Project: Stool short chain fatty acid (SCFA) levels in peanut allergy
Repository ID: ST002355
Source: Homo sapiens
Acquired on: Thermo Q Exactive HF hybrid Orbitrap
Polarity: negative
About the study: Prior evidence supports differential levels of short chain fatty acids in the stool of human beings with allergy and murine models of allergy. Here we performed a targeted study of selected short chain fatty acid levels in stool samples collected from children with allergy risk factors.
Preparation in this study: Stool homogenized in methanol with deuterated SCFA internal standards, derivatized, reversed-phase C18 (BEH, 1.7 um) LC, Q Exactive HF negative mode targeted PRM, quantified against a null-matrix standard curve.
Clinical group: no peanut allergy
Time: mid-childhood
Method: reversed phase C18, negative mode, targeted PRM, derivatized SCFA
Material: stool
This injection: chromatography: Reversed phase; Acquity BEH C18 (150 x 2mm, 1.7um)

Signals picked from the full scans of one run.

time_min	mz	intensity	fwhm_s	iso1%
9.47	267.007	8.3e3	11	-
9.47	367.040	8.2e3	2	-
9.47	443.017	7.0e3	5	-
9.47	220.913	1.4e4	13	-
9.47	256.986	1.3e4	2	-
9.47	175.968	7.7e3	4	-
9.48	228.903	1.6e4	13	-
9.48	283.022	1.4e4	12	-
9.48	187.018	1.1e4	4	-
9.48	423.009	1.9e4	2	-
9.48	298.157	1.8e4	11	-
9.48	286.996	1.5e4	3	-
9.48	355.004	1.5e4	7	-
9.49	376.986	2.5e4	5	-
9.49	321.018	2.4e4	11	-
9.49	319.050	2.1e4	4	-
9.49	320.998	2.0e4	2	-
9.49	159.893	1.9e4	3	-
9.49	385.123	1.7e4	3	-
9.49	354.984	1.7e4	15	-
9.49	192.989	1.6e4	6	-
9.49	381.000	1.3e4	3	-
9.50	199.007	2.4e4	4	-
9.50	223.128	2.3e4	4	-
9.50	381.020	2.3e4	3	-
9.50	421.884	2.1e4	6	-
9.50	152.046	2.6e4	3	-
9.50	297.037	2.2e4	4	-
9.50	196.117	2.2e4	4	-
9.50	349.049	2.0e4	4	-
9.50	166.014	1.8e4	4	-
9.50	396.892	1.5e4	4	-
9.51	233.004	2.6e4	4	-
9.51	417.129	2.6e4	4	-
9.51	361.873	2.4e4	4	-
9.51	338.989	2.0e4	5	-
9.52	453.037	2.3e4	5	-
9.52	367.020	1.9e4	6	-
9.52	358.061	1.7e4	4	-
9.53	181.976	2.5e4	2	-
9.53	349.013	2.6e4	22	-
9.54	184.896	1.4e4	2	-
9.54	198.922	1.3e4	14	-
9.55	176.817	2.3e4	4	-
9.55	329.234	2.3e4	3	-
9.55	235.862	1.6e4	4	-
9.55	235.020	1.5e4	18	-
9.55	289.032	1.3e4	29	-
9.55	251.031	1.2e4	2	-
9.55	165.894	1.0e4	16	-
9.55	152.996	8.1e3	28	-
9.55	234.762	2.1e4	4	-
9.55	154.995	1.5e4	4	-
9.55	248.999	1.4e4	7	-
9.56	312.137	1.9e4	3	-
9.56	216.993	1.3e4	11	-
9.56	173.118	1.3e4	2	-
9.56	305.003	1.1e4	36	-
9.56	212.995	1.1e4	20	-
9.56	196.984	1.0e4	2	-
9.56	180.812	9.2e3	2	-
9.56	160.841	8.3e3	14	-
9.56	322.887	7.2e3	6	-
9.56	168.991	6.7e3	9	-
9.56	381.000	1.2e4	64	-
9.56	176.952	6.9e3	16	-
9.56	312.173	6.3e3	3	-
9.56	247.924	8.6e3	18	-
9.56	356.831	8.3e3	12	-
9.56	219.845	7.8e3	11	-
9.56	230.909	7.7e3	3	-
9.56	277.011	7.5e3	11	-
9.57	282.950	9.6e3	49	-
9.57	164.895	7.9e3	6	-
9.57	187.941	7.8e3	28	-
9.57	266.131	1.4e4	2	-
9.57	285.001	1.0e4	25	-
9.57	267.010	9.5e3	56	-
9.57	162.838	8.8e3	10	-
9.57	333.899	6.3e3	3	-
9.57	234.158	6.0e3	2	-
9.58	230.988	7.1e3	4	-
9.58	151.039	1.5e4	19	-
9.58	188.887	9.7e3	43	-
9.58	477.039	7.2e3	18	-
9.59	227.129	1.7e4	5	-
9.59	269.002	6.9e3	6	-
9.59	375.029	5.2e3	3	-
9.59	361.014	7.2e3	5	-
9.59	365.045	6.1e3	4	-
9.59	161.893	5.5e3	2	-
9.60	258.916	9.3e3	44	-
9.60	262.995	8.4e3	2	-
9.60	191.019	7.7e3	5	-
9.60	304.918	6.8e3	4	-
9.60	219.009	6.4e3	4	-
9.60	175.968	6.6e3	5	-
9.60	242.875	6.5e3	8	-
9.60	387.010	5.9e3	4	-
9.61	235.992	1.3e4	3	-
9.61	219.045	9.9e3	17	-
9.61	393.020	8.0e3	2	-
9.61	154.927	7.5e3	6	-
9.61	329.007	7.1e3	2	-
9.61	405.001	6.1e3	6	-
9.61	298.888	6.0e3	2	-
9.62	235.990	1.4e4	7	-
9.62	336.157	7.8e3	2	-
9.62	163.941	7.6e3	7	-
9.62	359.999	6.7e3	4	-
9.62	352.988	5.6e3	4	-
9.62	262.994	7.2e3	2	-
9.63	171.980	1.8e4	4	-
9.63	242.176	1.3e4	25	-
9.63	170.987	9.7e3	4	-
9.63	185.027	7.8e3	4	-
9.63	451.003	7.0e3	4	-
9.63	161.035	6.4e3	1	-
9.63	173.977	6.3e3	2	-
9.63	367.040	6.2e3	1	-
9.63	235.863	1.3e4	3	-
9.63	226.918	6.9e3	6	-
9.63	406.997	5.6e3	2	-
9.64	425.026	7.8e3	7	-
9.64	230.900	7.3e3	4	-
9.64	199.001	7.1e3	6	-
9.64	443.866	6.4e3	3	-
9.64	364.879	6.2e3	5	-
9.64	200.919	5.6e3	2	-
9.64	197.076	7.6e3	8	-
9.64	323.910	6.9e3	2	-
9.64	166.926	9.5e3	57	-
9.65	466.998	6.2e3	2	-
9.65	449.277	5.9e3	2	-
9.65	242.014	5.6e3	2	-
9.65	262.995	8.3e3	3	-
9.65	234.934	7.4e3	5	-
9.66	230.988	6.2e3	3	-
9.66	455.015	6.0e3	3	-
9.66	199.000	5.6e3	4	-
9.66	174.997	8.5e3	3	-
9.66	259.934	8.5e3	21	-
9.67	393.020	7.4e3	6	-
9.67	201.932	5.9e3	2	-
9.67	355.106	9.0e3	2	-
9.67	245.005	6.5e3	3	-
9.67	325.902	5.8e3	3	-
9.68	318.093	2.4e4	3	-
9.68	476.110	9.2e3	2	-
9.68	443.017	8.4e3	5	-
9.68	184.895	7.4e3	9	-
9.68	195.005	6.9e3	8	-
9.68	280.011	6.6e3	10	-
9.68	287.012	6.5e3	2	-
9.68	272.899	6.2e3	8	-
9.68	158.892	6.0e3	4	-
9.68	312.173	5.4e3	4	-
9.68	440.133	2.6e4	2	-
9.68	315.074	1.5e4	3	-
9.68	261.017	1.4e4	15	-
9.68	228.909	7.9e3	9	-
9.68	230.900	6.3e3	5	-
9.68	336.157	6.3e3	1	-
9.68	326.017	5.4e3	4	-
9.68	154.898	5.2e3	3	-
9.69	235.990	1.4e4	3	-
9.69	286.976	1.4e4	8	-
9.69	164.928	9.8e3	8	-
9.69	333.055	7.1e3	7	-
9.69	330.900	6.9e3	40	-
9.69	219.009	6.5e3	3	-
9.69	180.899	5.9e3	4	-
9.69	362.942	5.8e3	1	-
9.69	437.276	1.6e4	13	-
9.69	156.894	9.8e3	67	-
9.69	161.913	7.2e3	10	-
9.69	302.992	6.1e3	6	-
9.70	164.046	7.0e3	9	-
9.70	196.885	6.0e3	3	-
9.70	233.947	5.6e3	2	-
9.71	174.998	1.0e4	6	-
9.71	243.947	7.8e3	17	-
9.71	262.995	6.5e3	5	-
9.71	329.044	6.7e3	3	-
9.71	230.986	5.3e3	2	-
9.71	375.240	9.5e3	2	-
9.71	174.915	6.7e3	2	-
9.71	359.999	6.1e3	2	-
9.72	392.005	5.8e3	5	-
9.72	431.229	9.5e3	3	-
9.72	290.992	9.3e3	14	-
9.72	406.021	6.8e3	3	-
9.72	191.019	6.4e3	6	-
9.72	260.005	5.9e3	4	-
9.73	175.968	7.7e3	2	-
9.73	164.895	5.7e3	5	-
9.73	235.098	6.5e3	4	-
9.73	435.008	6.0e3	4	-
9.73	364.878	5.5e3	1	-
9.74	387.010	7.0e3	7	-
9.74	230.909	6.9e3	20	-
9.74	254.892	6.2e3	3	-
9.74	235.990	1.6e4	4	-
9.74	326.017	6.5e3	2	-
9.74	174.926	6.4e3	4	-
9.74	263.015	6.1e3	2	-
9.74	181.009	5.6e3	2	-
9.74	199.001	6.6e3	9	-
9.74	242.875	5.8e3	3	-
9.74	207.984	5.2e3	3	-
9.75	219.863	6.3e3	5	-
9.76	304.918	8.2e3	4	-
9.76	163.941	7.5e3	4	-
9.76	242.990	7.5e3	16	-
9.76	226.918	5.9e3	4	-
9.76	343.023	5.8e3	4	-
9.76	411.047	7.2e3	10	-
9.77	377.045	7.0e3	16	-
9.77	277.011	6.8e3	1	-
9.77	269.002	6.0e3	4	-
9.77	185.003	9.0e3	19	-
9.77	154.927	7.6e3	7	-
9.77	197.003	6.3e3	6	-
9.77	196.955	5.2e3	5	-
9.78	375.240	1.1e4	3	-
9.78	170.987	1.1e4	7	-
9.78	229.145	7.2e3	3	-
9.78	262.994	8.3e3	6	-
9.78	326.017	6.8e3	2	-
9.79	245.022	5.4e3	2	-
9.79	329.007	7.2e3	8	-
9.79	174.915	6.7e3	5	-
9.79	200.919	6.5e3	8	-
9.80	217.854	6.0e3	3	-
9.80	399.026	8.1e3	26	-
9.80	154.918	7.8e3	14	-
9.80	150.946	7.6e3	30	-
9.80	318.875	6.0e3	5	-
9.81	345.019	7.7e3	5	-
9.81	262.995	7.6e3	4	-
9.81	174.926	7.5e3	2	-
9.81	362.942	5.9e3	4	-
9.81	245.002	1.0e4	34	-
9.81	251.051	8.2e3	20	-
9.81	361.014	7.5e3	13	-
9.81	287.013	6.1e3	3	-
9.81	266.152	1.5e4	19	-
9.81	257.026	9.9e3	21	-
9.81	313.032	8.4e3	48	-
9.81	208.984	6.2e3	2	-
9.82	174.997	1.1e4	3	-
9.82	224.996	9.6e3	21	-
9.82	359.999	8.0e3	6	-
9.82	164.046	7.0e3	8	-
9.82	162.838	7.0e3	6	-
9.82	161.913	5.9e3	2	-
9.83	235.864	1.2e4	2	-
9.83	322.887	6.5e3	2	-
9.83	257.022	6.5e3	4	-
9.83	435.028	6.2e3	4	-
9.83	230.988	6.0e3	7	-
9.83	375.879	6.0e3	9	-
9.83	244.154	7.2e3	4	-
9.83	383.052	6.9e3	5	-
9.83	173.081	6.4e3	6	-
9.83	197.076	6.2e3	10	-
9.83	164.895	5.9e3	5	-
9.83	242.986	5.9e3	2	-
9.83	254.892	5.7e3	4	-
9.83	160.892	1.0e4	63	-
9.83	245.005	6.0e3	3	-
9.84	248.997	2.6e4	33	-
9.84	287.017	1.8e4	20	-
9.84	235.991	1.5e4	5	-
9.84	180.899	5.8e3	2	-
9.85	356.831	7.6e3	17	-
9.85	234.158	7.1e3	21	-
9.85	199.001	5.9e3	4	-
9.85	311.014	1.0e4	1	-
9.85	338.076	8.4e3	2	-
9.85	393.020	7.9e3	17	-
9.85	382.995	7.2e3	5	-
9.85	245.022	6.1e3	2	-
9.86	208.073	7.5e3	2	-
9.86	277.011	6.7e3	7	-
9.86	435.008	6.6e3	8	-
9.86	224.979	1.0e4	14	-
9.86	368.977	9.8e3	2	-
9.86	287.906	7.4e3	19	-
9.86	367.024	7.3e3	2	-
9.86	199.001	6.4e3	6	-
9.86	161.913	5.8e3	4	-
9.87	170.987	1.1e4	11	-
9.87	271.086	1.1e4	2	-
9.87	174.997	8.5e3	7	-
9.87	197.061	8.3e3	3	-
9.87	316.094	7.4e3	2	-
9.87	191.019	7.4e3	7	-
9.87	377.025	6.3e3	7	-
9.87	298.888	6.2e3	15	-
9.87	228.909	6.2e3	3	-
9.87	366.979	1.2e4	3	-
9.87	273.001	1.2e4	17	-
9.87	160.841	7.8e3	15	-
9.87	174.915	6.6e3	2	-
9.87	449.277	5.8e3	1	-
9.87	375.878	5.7e3	2	-
9.87	233.947	5.6e3	2	-
9.88	234.934	5.9e3	6	-
9.88	362.942	6.8e3	7	-
9.89	262.995	9.7e3	4	-
9.89	443.017	8.0e3	10	-
9.89	272.899	6.3e3	2	-
9.89	249.964	6.2e3	11	-
9.89	339.029	1.7e4	57	-
9.89	190.993	1.7e4	26	-
9.89	235.990	1.5e4	6	-
9.89	335.054	1.1e4	44	-
9.89	203.844	7.4e3	13	-
9.90	322.978	1.2e4	17	-
9.90	418.308	8.4e3	5	-
9.90	230.989	7.5e3	7	-
9.90	367.040	7.2e3	5	-
9.90	197.003	7.0e3	3	-
9.90	233.910	6.4e3	1	-
9.90	228.964	6.1e3	3	-
9.90	242.875	8.6e3	8	-
9.90	209.919	5.9e3	4	-
9.90	207.005	5.9e3	3	-
9.90	235.004	5.3e3	2	-
9.91	187.018	7.3e3	15	-
9.91	345.019	7.0e3	5	-
9.91	304.918	6.2e3	2	-
9.91	251.051	5.8e3	3	-
9.91	316.987	8.5e3	33	-
9.91	261.000	7.2e3	4	-
9.91	379.004	6.5e3	5	-
9.91	415.058	5.6e3	2	-
9.91	329.044	5.5e3	2	-
9.91	219.845	7.2e3	18	-
9.91	443.866	7.0e3	2	-
9.91	326.017	5.3e3	2	-
9.92	323.928	6.9e3	2	-
9.92	429.861	5.7e3	3	-
9.92	375.240	1.0e4	2	-
9.92	392.005	8.2e3	31	-
9.92	375.009	5.9e3	3	-
9.92	483.010	5.2e3	3	-
9.93	226.029	1.1e4	3	-
9.93	219.045	7.9e3	6	-
9.93	429.001	7.3e3	8	-
9.93	221.903	7.7e3	28	-
9.93	364.879	6.5e3	4	-
9.94	154.927	5.9e3	4	-
9.94	219.863	5.5e3	3	-
9.94	352.988	7.8e3	27	-
9.94	382.996	6.8e3	1	-
9.94	272.899	6.6e3	4	-
9.95	336.176	9.3e3	5	-
9.95	391.127	8.8e3	3	-
9.95	176.952	6.9e3	8	-
9.95	197.076	5.7e3	6	-
9.95	364.108	1.5e4	3	-
9.95	374.015	8.0e3	8	-
9.95	397.011	7.8e3	3	-
9.95	265.031	6.7e3	6	-
9.95	265.067	6.6e3	4	-
9.95	199.002	6.2e3	4	-
9.95	269.002	5.9e3	4	-
9.95	389.026	5.6e3	4	-
9.95	289.028	5.4e3	3	-
9.96	164.928	9.0e3	9	-
9.96	154.918	7.6e3	2	-
9.96	366.984	6.5e3	5	-
9.96	236.979	6.2e3	11	-
9.96	172.830	1.0e4	72	-
9.96	174.998	9.5e3	7	-
9.96	212.911	8.8e3	26	-
9.96	394.977	7.7e3	4	-
9.96	174.914	7.0e3	4	-
9.97	270.982	8.3e3	7	-
9.97	377.045	6.2e3	3	-
9.97	203.844	6.2e3	6	-
9.97	261.001	5.9e3	2	-
9.97	406.021	7.5e3	5	-
9.97	164.895	6.4e3	5	-
9.97	328.987	6.2e3	2	-
9.97	196.955	6.1e3	3	-
9.97	289.008	5.9e3	2	-
9.97	322.887	5.5e3	2	-
9.97	196.984	5.3e3	2	-
9.98	303.218	1.2e4	3	-
9.98	342.822	2.2e4	4	-
9.98	477.039	7.9e3	8	-
9.98	329.007	7.4e3	8	-
9.98	191.019	7.1e3	7	-
9.98	233.911	6.5e3	2	-
9.98	227.967	5.5e3	4	-
9.98	338.826	2.5e4	4	-
9.98	344.996	6.8e3	3	-
